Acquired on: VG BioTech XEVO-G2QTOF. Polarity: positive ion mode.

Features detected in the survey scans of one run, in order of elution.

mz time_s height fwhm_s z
190.953 402 1.3e2 2 -
424.305 402 2.0e2 1 -
750.383 402 3.0e2 2 -
504.299 402 1.6e2 2 -
690.349 402 1.2e2 2 -
766.400 402 2.6e2 2 -
186.957 402 1.9e2 1 -
128.949 403 1.7e2 3 -
295.228 403 1.5e2 2 -
154.991 403 1.4e2 10 -
293.210 403 2.7e2 2 -
787.328 403 2.0e2 4 -
188.960 403 1.6e2 3 -
156.987 403 1.2e2 2 -
184.984 403 3.1e2 2 -
405.274 403 1.6e2 4 -
139.988 403 2.5e2 3 -
111.521 404 1.6e2 4 -
690.376 404 1.4e2 2 -
113.015 404 1.8e2 2 -
293.212 404 1.6e2 2 -
89.508 404 1.2e2 2 -
224.161 404 2.8e2 2 -
169.088 404 2.4e2 2 -
153.129 404 1.8e2 4 -
112.520 404 1.5e2 1 -
184.989 405 3.3e2 1 -
517.224 405 2.8e2 2 -
186.980 405 1.6e2 4 -
295.228 405 1.7e2 2 -
188.961 405 1.6e2 1 -
111.519 405 2.1e2 2 -
183.136 405 1.1e2 2 -
455.286 405 1.5e2 3 -
140.995 405 1.1e2 1 -
449.237 405 1.4e2 1 -
241.180 405 1.2e2 3 -
111.524 406 2.7e2 1 -
283.168 406 1.4e2 4 -
130.049 406 1.4e2 3 -
90.504 406 1.9e2 2 -
153.124 406 1.5e2 2 -
149.133 406 1.4e2 3 -
89.508 406 1.8e2 3 -
535.244 406 1.8e2 4 -
130.965 406 1.8e2 3 -
102.033 406 1.5e2 4 -
141.983 408 2.0e2 3 -
182.961 408 1.2e2 5 -
184.988 408 3.5e2 1 -
171.150 408 1.8e2 4 -
169.978 408 2.4e2 4 -
451.248 408 3.1e2 3 -
171.991 408 1.6e2 2 -
190.954 408 1.5e2 5 -
111.521 408 3.1e2 1 -
224.161 408 2.4e2 3 -
470.256 408 1.8e2 3 -
922.415 408 1.5e2 4 -
224.164 409 2.8e2 7 -
467.237 409 1.8e2 2 -
158.003 409 1.6e2 7 -
646.351 409 1.2e2 1 -
467.245 409 2.4e2 2 -
490.314 409 1.9e2 2 -
113.017 409 1.8e2 4 -
491.320 409 1.5e2 3 -
148.062 409 1.3e2 3 -
295.227 409 2.4e2 2 -
156.990 409 2.0e2 2 -
141.961 409 1.1e2 1 -
435.252 410 2.9e2 1 -
130.050 410 1.7e2 2 -
149.931 410 1.6e2 6 -
193.155 410 1.4e2 2 -
199.990 410 1.2e2 9 -
438.271 410 2.6e2 1 -
186.954 410 1.5e2 2 -
268.177 410 1.5e2 3 -
199.168 410 1.3e2 1 -
471.264 410 1.3e2 2 -
269.191 410 3.1e2 5 1
646.338 410 2.3e2 3 -
511.249 410 2.1e2 2 -
171.138 410 1.6e2 4 -
518.351 410 1.6e2 2 -
182.960 410 1.4e2 2 -
128.952 410 1.8e2 9 -
175.150 410 1.5e2 1 -
506.308 411 1.8e2 5 -
171.992 411 1.5e2 3 -
155.106 411 2.1e2 3 -
110.022 411 2.1e2 2 -
193.160 411 1.9e2 1 -
453.259 411 2.4e2 5 -
90.506 411 1.8e2 3 -
455.283 411 1.4e2 2 -
139.983 411 1.1e2 7 -
425.305 412 3.4e2 4 -
751.394 412 1.1e2 2 -
471.272 413 3.3e2 7 -
956.529 413 1.9e2 4 -
509.259 413 1.7e2 4 -
1019.594 413 1.6e2 7 1
147.930 413 1.2e2 3 -
151.076 413 1.2e2 7 -
938.520 413 1.1e2 6 -
996.515 414 3.6e2 3 -
305.118 414 2.9e2 7 -
211.166 414 1.8e2 9 -
275.124 414 1.5e2 7 -
181.122 414 1.3e2 6 -
518.308 414 1.2e2 7 -
193.162 418 1.1e2 4 -
186.954 418 2.4e2 1 -
470.275 418 1.5e2 2 -
224.169 418 2.8e2 1 -
113.019 418 1.7e2 1 -
139.990 418 2.0e2 2 -
163.039 418 1.2e2 9 -
186.982 419 1.7e2 6 -
113.059 419 1.5e2 4 -
90.508 419 2.2e2 1 -
149.933 419 1.2e2 1 -
211.171 419 1.7e2 1 -
188.954 419 1.2e2 1 -
169.982 419 1.7e2 3 -
433.239 419 1.5e2 2 -
453.259 419 1.2e2 3 -
176.093 419 1.1e2 1 -
224.165 419 3.0e2 2 -
525.210 419 1.8e2 2 -
185.155 419 1.5e2 2 -
436.254 419 1.2e2 1 -
163.042 420 1.1e2 2 -
488.297 420 3.0e2 2 -
453.265 420 2.4e2 2 -
436.262 420 1.4e2 3 -
128.949 420 1.2e2 2 -
188.958 421 1.7e2 1 -
441.296 421 1.6e2 2 -
190.958 421 1.4e2 2 -
509.229 421 3.8e2 2 -
223.062 421 1.8e2 3 -
516.334 421 3.2e2 3 -
110.019 421 2.8e2 2 -
128.948 421 1.7e2 2 -
113.016 421 1.7e2 1 -
211.167 421 1.5e2 3 -
171.146 421 1.3e2 3 -
224.161 421 2.9e2 2 -
130.964 421 2.3e2 2 -
139.987 421 2.3e2 2 -
469.256 421 1.9e2 3 -
128.953 421 1.2e2 2 -
488.317 421 1.1e2 2 -
267.174 422 3.0e2 2 -
417.242 422 2.7e2 4 -
199.164 422 1.2e2 5 -
169.977 422 2.3e2 2 -
251.203 422 1.2e2 2 -
99.078 422 1.1e2 2 -
141.981 422 1.3e2 2 -
265.155 422 1.2e2 1 -
154.989 423 1.5e2 3 -
516.321 423 1.4e2 2 -
111.524 423 1.4e2 2 -
417.249 423 1.7e2 2 -
186.953 423 1.6e2 3 -
149.928 423 1.2e2 7 -
153.130 423 1.5e2 2 -
158.027 423 1.5e2 2 -
214.091 423 2.5e2 2 -
293.211 423 1.3e2 1 -
132.532 424 1.6e2 1 -
90.506 424 2.4e2 3 -
182.987 424 1.1e2 1 -
91.501 424 1.1e2 2 -
131.531 424 1.1e2 1 -
171.995 425 1.3e2 3 -
142.121 425 1.7e2 1 -
169.980 425 1.5e2 6 -
293.207 425 1.2e2 1 -
367.187 425 1.2e2 3 -
158.003 427 1.6e2 5 -
169.975 427 1.8e2 4 -
267.186 427 1.7e2 3 -
255.160 427 1.3e2 4 -
295.229 427 1.3e2 3 -
186.957 427 1.3e2 3 -
224.158 428 2.7e2 2 -
182.961 428 1.7e2 4 -
453.279 428 1.5e2 1 -
185.153 428 1.4e2 6 -
186.978 428 1.6e2 1 -
171.145 428 1.5e2 4 -
267.172 428 1.4e2 1 -
110.020 428 3.6e2 6 -
135.117 428 1.2e2 2 -
285.182 428 1.9e2 1 -
